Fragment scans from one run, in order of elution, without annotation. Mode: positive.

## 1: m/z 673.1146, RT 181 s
mass: 508.319 h: 14
mass: 515.146 h: 11
mass: 542.339 h: 13
mass: 556.327 h: 13
mass: 558.950 h: 9
mass: 613.168 h: 59
mass: 627.429 h: 9
mass: 645.406 h: 21
mass: 654.543 h: 23
mass: 655.380 h: 100

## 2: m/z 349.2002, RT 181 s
mass: 161.060 h: 11
mass: 225.075 h: 14
mass: 261.148 h: 12
mass: 263.127 h: 13
mass: 275.127 h: 15
mass: 281.138 h: 20
mass: 293.138 h: 12
mass: 313.180 h: 18
mass: 331.189 h: 59
mass: 349.196 h: 100

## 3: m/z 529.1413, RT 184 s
mass: 349.208 h: 6
mass: 405.020 h: 35
mass: 459.089 h: 56
mass: 460.139 h: 6
mass: 461.186 h: 21
mass: 469.324 h: 13
mass: 493.298 h: 25
mass: 510.363 h: 13
mass: 511.305 h: 100
mass: 512.284 h: 6

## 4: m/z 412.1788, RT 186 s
mass: 245.084 h: 26
mass: 263.095 h: 14
mass: 274.107 h: 16
mass: 303.090 h: 100
mass: 321.100 h: 70
mass: 339.111 h: 17
mass: 343.158 h: 15
mass: 371.152 h: 91
mass: 389.163 h: 64
mass: 407.173 h: 17

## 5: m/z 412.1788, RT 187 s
mass: 343.180 h: 2
mass: 344.189 h: 3
mass: 367.347 h: 2
mass: 371.161 h: 100
mass: 389.080 h: 25
mass: 393.234 h: 7
mass: 394.239 h: 12
mass: 395.213 h: 6

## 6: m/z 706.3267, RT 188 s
mass: 172.990 h: 100
mass: 259.079 h: 35
mass: 344.953 h: 51
mass: 431.031 h: 32
mass: 646.322 h: 13
mass: 670.443 h: 12
mass: 671.380 h: 10
mass: 687.427 h: 24
mass: 688.422 h: 77
mass: 689.387 h: 38

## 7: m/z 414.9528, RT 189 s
mass: 327.165 h: 5
mass: 345.170 h: 8
mass: 347.106 h: 13
mass: 355.183 h: 5
mass: 359.181 h: 4
mass: 369.193 h: 6
mass: 373.166 h: 6
mass: 379.179 h: 11
mass: 396.197 h: 12
mass: 397.191 h: 100

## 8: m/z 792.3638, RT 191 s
mass: 172.952 h: 81
mass: 259.033 h: 39
mass: 344.997 h: 63
mass: 431.150 h: 27
mass: 517.104 h: 15
mass: 732.210 h: 14
mass: 748.515 h: 12
mass: 756.500 h: 10
mass: 774.393 h: 100
mass: 775.430 h: 20

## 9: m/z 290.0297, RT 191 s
mass: 231.095 h: 10
mass: 233.086 h: 14
mass: 245.142 h: 11
mass: 247.207 h: 11
mass: 248.106 h: 14
mass: 255.112 h: 14
mass: 261.212 h: 11
mass: 271.062 h: 59
mass: 272.078 h: 100
mass: 273.042 h: 80

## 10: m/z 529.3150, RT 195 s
mass: 333.159 h: 6
mass: 349.133 h: 9
mass: 351.216 h: 6
mass: 437.278 h: 7
mass: 469.263 h: 9
mass: 475.312 h: 6
mass: 477.327 h: 12
mass: 493.271 h: 30
mass: 495.310 h: 21
mass: 511.236 h: 100

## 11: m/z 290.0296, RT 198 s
mass: 201.192 h: 14
mass: 243.300 h: 11
mass: 247.095 h: 13
mass: 255.146 h: 27
mass: 257.089 h: 12
mass: 262.124 h: 10
mass: 270.042 h: 15
mass: 271.119 h: 53
mass: 272.209 h: 96
mass: 273.138 h: 100

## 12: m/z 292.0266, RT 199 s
mass: 170.057 h: 15
mass: 239.141 h: 10
mass: 245.185 h: 9
mass: 246.037 h: 6
mass: 248.116 h: 7
mass: 255.177 h: 7
mass: 257.121 h: 44
mass: 273.079 h: 34
mass: 274.150 h: 100
mass: 275.185 h: 60

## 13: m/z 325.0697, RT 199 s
mass: 239.164 h: 5
mass: 265.145 h: 12
mass: 267.137 h: 12
mass: 269.100 h: 6
mass: 279.179 h: 10
mass: 283.042 h: 9
mass: 289.103 h: 11
mass: 306.103 h: 16
mass: 307.103 h: 100
mass: 308.188 h: 8

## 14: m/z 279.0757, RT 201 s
mass: 193.073 h: 5
mass: 221.174 h: 6
mass: 223.123 h: 37
mass: 233.211 h: 6
mass: 237.067 h: 6
mass: 243.124 h: 19
mass: 247.030 h: 5
mass: 260.204 h: 6
mass: 261.121 h: 100
mass: 262.173 h: 6

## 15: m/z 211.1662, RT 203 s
mass: 95.124 h: 5
mass: 109.135 h: 8
mass: 127.129 h: 4
mass: 147.067 h: 4
mass: 151.130 h: 10
mass: 153.117 h: 7
mass: 165.123 h: 4
mass: 169.062 h: 4
mass: 175.067 h: 25
mass: 193.076 h: 100

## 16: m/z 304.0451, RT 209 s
mass: 183.174 h: 33
mass: 284.039 h: 3
mass: 286.060 h: 1
mass: 304.046 h: 100

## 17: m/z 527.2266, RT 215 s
mass: 153.061 h: 13
mass: 161.036 h: 6
mass: 171.059 h: 12
mass: 313.127 h: 12
mass: 331.147 h: 22
mass: 349.164 h: 47
mass: 491.337 h: 10
mass: 508.529 h: 8
mass: 509.286 h: 100
mass: 510.343 h: 6

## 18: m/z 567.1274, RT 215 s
mass: 454.287 h: 30
mass: 468.328 h: 11
mass: 499.285 h: 8
mass: 507.230 h: 13
mass: 509.354 h: 7
mass: 531.373 h: 15
mass: 539.427 h: 9
mass: 548.317 h: 29
mass: 549.316 h: 100
mass: 550.308 h: 13

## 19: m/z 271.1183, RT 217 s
mass: 175.051 h: 10
mass: 193.177 h: 9
mass: 211.090 h: 13
mass: 225.105 h: 9
mass: 229.174 h: 10
mass: 235.209 h: 13
mass: 243.108 h: 16
mass: 252.204 h: 10
mass: 253.206 h: 100
mass: 254.166 h: 14

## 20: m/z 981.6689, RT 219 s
mass: 482.363 h: 9
mass: 553.374 h: 7
mass: 595.480 h: 19
mass: 624.471 h: 13
mass: 666.502 h: 19
mass: 737.545 h: 86
mass: 755.518 h: 6
mass: 850.606 h: 100
mass: 851.607 h: 5
mass: 963.634 h: 14

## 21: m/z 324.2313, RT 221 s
mass: 221.102 h: 10
mass: 222.084 h: 16
mass: 240.042 h: 5
mass: 278.244 h: 4
mass: 288.183 h: 5
mass: 289.154 h: 8
mass: 296.242 h: 6
mass: 305.242 h: 6
mass: 306.179 h: 100
mass: 307.145 h: 34

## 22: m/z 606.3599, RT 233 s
mass: 394.161 h: 21
mass: 493.278 h: 47
mass: 507.277 h: 100
mass: 530.315 h: 18
mass: 535.314 h: 28
mass: 561.394 h: 17
mass: 578.421 h: 79
mass: 588.390 h: 60
mass: 589.372 h: 17
mass: 606.368 h: 27

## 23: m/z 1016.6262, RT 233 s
mass: 592.465 h: 5
mass: 600.440 h: 2
mass: 643.414 h: 26
mass: 661.458 h: 100
mass: 675.569 h: 3
mass: 833.561 h: 3
mass: 851.644 h: 6
mass: 972.617 h: 3
mass: 998.665 h: 44
mass: 999.700 h: 4

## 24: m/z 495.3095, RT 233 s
mass: 109.101 h: 18
mass: 133.101 h: 30
mass: 135.117 h: 35
mass: 325.179 h: 19
mass: 343.189 h: 24
mass: 393.241 h: 53
mass: 411.252 h: 36
mass: 459.289 h: 42
mass: 477.300 h: 99
mass: 495.313 h: 100

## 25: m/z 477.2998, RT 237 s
mass: 357.184 h: 6
mass: 375.192 h: 6
mass: 391.219 h: 5
mass: 393.186 h: 17
mass: 417.150 h: 5
mass: 421.185 h: 7
mass: 435.234 h: 7
mass: 441.209 h: 14
mass: 449.293 h: 7
mass: 459.220 h: 100

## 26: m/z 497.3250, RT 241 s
mass: 133.101 h: 29
mass: 135.117 h: 58
mass: 239.091 h: 43
mass: 243.174 h: 23
mass: 395.257 h: 40
mass: 411.252 h: 30
mass: 429.262 h: 22
mass: 461.304 h: 64
mass: 479.315 h: 100
mass: 497.329 h: 75

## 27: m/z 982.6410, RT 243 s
mass: 296.196 h: 26
mass: 328.247 h: 24
mass: 356.243 h: 22
mass: 397.242 h: 23
mass: 425.264 h: 53
mass: 496.311 h: 27
mass: 538.347 h: 39
mass: 591.386 h: 44
mass: 609.396 h: 100
mass: 627.406 h: 27

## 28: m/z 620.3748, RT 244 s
mass: 408.230 h: 26
mass: 422.286 h: 10
mass: 507.299 h: 100
mass: 521.331 h: 83
mass: 535.334 h: 27
mass: 544.408 h: 27
mass: 549.327 h: 20
mass: 575.421 h: 19
mass: 592.419 h: 89
mass: 602.391 h: 32

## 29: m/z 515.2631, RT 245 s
mass: 147.075 h: 5
mass: 153.064 h: 8
mass: 171.066 h: 5
mass: 299.179 h: 4
mass: 317.121 h: 6
mass: 333.158 h: 11
mass: 335.163 h: 33
mass: 351.191 h: 22
mass: 479.272 h: 29
mass: 497.260 h: 100

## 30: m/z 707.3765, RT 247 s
mass: 431.131 h: 6
mass: 567.269 h: 11
mass: 581.294 h: 11
mass: 623.408 h: 6
mass: 639.322 h: 29
mass: 651.323 h: 16
mass: 671.388 h: 15
mass: 688.519 h: 13
mass: 689.396 h: 100
mass: 690.349 h: 36

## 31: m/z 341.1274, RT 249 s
mass: 285.075 h: 1
mass: 323.166 h: 1
mass: 323.199 h: 1
mass: 326.041 h: 2
mass: 341.127 h: 100

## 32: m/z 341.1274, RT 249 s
mass: 281.054 h: 11
mass: 285.089 h: 21
mass: 295.224 h: 9
mass: 299.183 h: 9
mass: 305.141 h: 11
mass: 309.154 h: 8
mass: 313.093 h: 14
mass: 322.356 h: 15
mass: 323.183 h: 100
mass: 324.216 h: 10

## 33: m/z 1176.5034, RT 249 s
mass: 661.609 h: 6
mass: 662.418 h: 7
mass: 695.506 h: 6
mass: 990.442 h: 6
mass: 1116.477 h: 12
mass: 1132.723 h: 7
mass: 1140.494 h: 6
mass: 1141.691 h: 7
mass: 1144.581 h: 18
mass: 1158.630 h: 100

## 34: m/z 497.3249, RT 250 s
mass: 133.101 h: 27
mass: 135.117 h: 60
mass: 147.080 h: 33
mass: 239.091 h: 38
mass: 395.257 h: 42
mass: 411.252 h: 26
mass: 429.262 h: 22
mass: 461.304 h: 62
mass: 479.315 h: 100
mass: 497.329 h: 82

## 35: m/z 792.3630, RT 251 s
mass: 240.936 h: 26
mass: 327.068 h: 28
mass: 345.132 h: 27
mass: 413.018 h: 20
mass: 431.146 h: 45
mass: 498.998 h: 23
mass: 517.186 h: 71
mass: 603.239 h: 26
mass: 774.401 h: 35
mass: 775.334 h: 100

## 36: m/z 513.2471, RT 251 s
mass: 147.035 h: 5
mass: 153.018 h: 5
mass: 171.056 h: 4
mass: 313.113 h: 3
mass: 331.085 h: 6
mass: 335.183 h: 22
mass: 349.122 h: 29
mass: 445.186 h: 4
mass: 477.275 h: 15
mass: 495.239 h: 100

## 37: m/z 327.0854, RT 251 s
mass: 251.039 h: 9
mass: 281.178 h: 10
mass: 285.156 h: 9
mass: 291.071 h: 9
mass: 299.116 h: 14
mass: 308.141 h: 26
mass: 309.146 h: 100
mass: 310.167 h: 10
mass: 313.054 h: 10
mass: 327.084 h: 11

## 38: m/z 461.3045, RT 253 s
mass: 321.209 h: 10
mass: 359.206 h: 8
mass: 377.230 h: 24
mass: 391.256 h: 8
mass: 405.248 h: 17
mass: 419.274 h: 14
mass: 425.296 h: 16
mass: 433.299 h: 16
mass: 443.282 h: 100
mass: 461.302 h: 13

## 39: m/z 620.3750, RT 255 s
mass: 295.124 h: 10
mass: 408.218 h: 25
mass: 507.288 h: 100
mass: 521.302 h: 71
mass: 535.320 h: 28
mass: 544.359 h: 13
mass: 549.281 h: 18
mass: 575.282 h: 21
mass: 592.386 h: 93
mass: 602.389 h: 46

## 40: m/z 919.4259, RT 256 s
mass: 850.736 h: 6
mass: 851.628 h: 5
mass: 859.446 h: 12
mass: 861.566 h: 6
mass: 883.304 h: 16
mass: 884.358 h: 6
mass: 887.542 h: 9
mass: 900.675 h: 12
mass: 901.517 h: 100
mass: 902.516 h: 9

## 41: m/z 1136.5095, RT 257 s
mass: 327.027 h: 100
mass: 345.126 h: 53
mass: 413.263 h: 55
mass: 431.163 h: 80
mass: 499.158 h: 74
mass: 517.124 h: 88
mass: 585.191 h: 95
mass: 603.241 h: 80
mass: 671.349 h: 69
mass: 689.365 h: 54

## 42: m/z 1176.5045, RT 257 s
mass: 1069.059 h: 6
mass: 1077.535 h: 6
mass: 1101.181 h: 5
mass: 1107.704 h: 5
mass: 1132.870 h: 7
mass: 1140.638 h: 7
mass: 1144.846 h: 12
mass: 1148.868 h: 7
mass: 1158.706 h: 100
mass: 1159.752 h: 10

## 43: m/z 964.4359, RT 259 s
mass: 155.070 h: 100
mass: 173.080 h: 4
mass: 241.106 h: 10
mass: 259.117 h: 4

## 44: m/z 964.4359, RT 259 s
mass: 240.962 h: 65
mass: 327.023 h: 86
mass: 345.113 h: 61
mass: 413.068 h: 61
mass: 431.157 h: 93
mass: 517.250 h: 95
mass: 585.201 h: 53
mass: 603.257 h: 100
mass: 689.322 h: 72
mass: 947.315 h: 68

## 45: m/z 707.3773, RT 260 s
mass: 95.085 h: 68
mass: 109.101 h: 39
mass: 123.116 h: 53
mass: 137.132 h: 41
mass: 239.091 h: 49
mass: 275.127 h: 43
mass: 567.260 h: 39
mass: 671.361 h: 46
mass: 689.368 h: 72
mass: 707.381 h: 100

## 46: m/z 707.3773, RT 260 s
mass: 567.294 h: 28
mass: 581.360 h: 9
mass: 605.431 h: 7
mass: 623.404 h: 13
mass: 639.404 h: 53
mass: 651.333 h: 27
mass: 671.438 h: 13
mass: 688.690 h: 17
mass: 689.430 h: 100
mass: 690.507 h: 10

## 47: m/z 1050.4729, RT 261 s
mass: 241.076 h: 63
mass: 327.046 h: 93
mass: 431.157 h: 82
mass: 499.197 h: 68
mass: 517.272 h: 100
mass: 585.364 h: 60
mass: 603.395 h: 91
mass: 671.294 h: 60
mass: 1032.646 h: 92
mass: 1033.495 h: 56

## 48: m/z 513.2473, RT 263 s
mass: 147.038 h: 6
mass: 153.033 h: 8
mass: 171.012 h: 6
mass: 313.153 h: 5
mass: 331.093 h: 8
mass: 335.174 h: 30
mass: 349.138 h: 33
mass: 445.266 h: 5
mass: 477.261 h: 14
mass: 495.290 h: 100

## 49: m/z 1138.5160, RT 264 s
mass: 240.924 h: 58
mass: 326.903 h: 93
mass: 345.076 h: 54
mass: 413.204 h: 67
mass: 431.134 h: 55
mass: 500.227 h: 61
mass: 586.206 h: 59
mass: 604.266 h: 78
mass: 672.187 h: 61
mass: 1120.627 h: 100

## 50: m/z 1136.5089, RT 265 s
mass: 326.948 h: 100
mass: 345.081 h: 53
mass: 413.096 h: 75
mass: 431.174 h: 60
mass: 499.046 h: 74
mass: 517.232 h: 80
mass: 585.139 h: 73
mass: 603.268 h: 76
mass: 671.329 h: 67
mass: 689.295 h: 59

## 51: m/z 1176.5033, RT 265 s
mass: 353.333 h: 16
mass: 451.349 h: 19
mass: 662.590 h: 24
mass: 839.554 h: 16
mass: 1116.528 h: 49
mass: 1118.632 h: 23
mass: 1144.278 h: 24
mass: 1145.092 h: 18
mass: 1158.626 h: 100
mass: 1167.804 h: 35

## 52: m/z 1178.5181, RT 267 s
mass: 399.275 h: 11
mass: 499.424 h: 12
mass: 599.400 h: 50
mass: 748.603 h: 12
mass: 1107.714 h: 12
mass: 1119.088 h: 11
mass: 1142.755 h: 10
mass: 1146.643 h: 16
mass: 1160.741 h: 100
mass: 1161.910 h: 26

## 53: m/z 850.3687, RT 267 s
mass: 489.232 h: 10
mass: 571.182 h: 15
mass: 627.492 h: 6
mass: 792.484 h: 6
mass: 806.601 h: 6
mass: 814.459 h: 24
mass: 815.321 h: 16
mass: 818.441 h: 6
mass: 832.507 h: 100
mass: 833.533 h: 24

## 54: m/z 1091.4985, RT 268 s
mass: 662.302 h: 10
mass: 1005.519 h: 8
mass: 1007.841 h: 10
mass: 1022.752 h: 8
mass: 1031.449 h: 8
mass: 1035.664 h: 9
mass: 1055.652 h: 17
mass: 1059.576 h: 9
mass: 1073.610 h: 100
mass: 1074.771 h: 9

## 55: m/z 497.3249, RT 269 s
mass: 135.116 h: 87
mass: 145.064 h: 32
mass: 147.080 h: 67
mass: 239.091 h: 40
mass: 249.090 h: 32
mass: 289.142 h: 35
mass: 395.257 h: 79
mass: 461.305 h: 75
mass: 479.316 h: 100
mass: 497.330 h: 76

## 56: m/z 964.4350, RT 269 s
mass: 155.070 h: 100
mass: 173.080 h: 5
mass: 241.106 h: 10
mass: 259.117 h: 4

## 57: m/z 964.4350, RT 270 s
mass: 240.987 h: 59
mass: 327.063 h: 78
mass: 345.141 h: 60
mass: 412.962 h: 58
mass: 431.145 h: 82
mass: 517.289 h: 83
mass: 603.320 h: 96
mass: 689.306 h: 68
mass: 946.677 h: 100
mass: 947.506 h: 95

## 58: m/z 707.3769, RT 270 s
mass: 567.245 h: 18
mass: 581.284 h: 26
mass: 619.397 h: 11
mass: 623.359 h: 12
mass: 637.304 h: 13
mass: 639.360 h: 75
mass: 651.330 h: 52
mass: 671.385 h: 14
mass: 688.679 h: 18
mass: 689.426 h: 100

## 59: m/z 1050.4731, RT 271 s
mass: 327.005 h: 85
mass: 413.041 h: 71
mass: 431.139 h: 81
mass: 499.158 h: 62
mass: 517.220 h: 100
mass: 585.028 h: 83
mass: 603.190 h: 80
mass: 671.032 h: 61
mass: 689.180 h: 57
mass: 1033.318 h: 67

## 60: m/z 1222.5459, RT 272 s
mass: 326.971 h: 100
mass: 413.155 h: 78
mass: 431.117 h: 76
mass: 499.028 h: 98
mass: 517.195 h: 59
mass: 585.162 h: 94
mass: 603.238 h: 71
mass: 671.312 h: 71
mass: 689.153 h: 71
mass: 757.280 h: 70

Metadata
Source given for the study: soil microbial community
Instrument: LTQ Orbitrap Velos Pro
Study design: Arid grassland soil was dried at 45 C for 7 days to simulate summer drought, then wet to 19% water content. The soil lipidome was profiled over the first 180 min after wet-up, compared with the dry soil at 0 min.
Time: 90 min after wet-up
Treatment: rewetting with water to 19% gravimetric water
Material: arid grassland soil
Method: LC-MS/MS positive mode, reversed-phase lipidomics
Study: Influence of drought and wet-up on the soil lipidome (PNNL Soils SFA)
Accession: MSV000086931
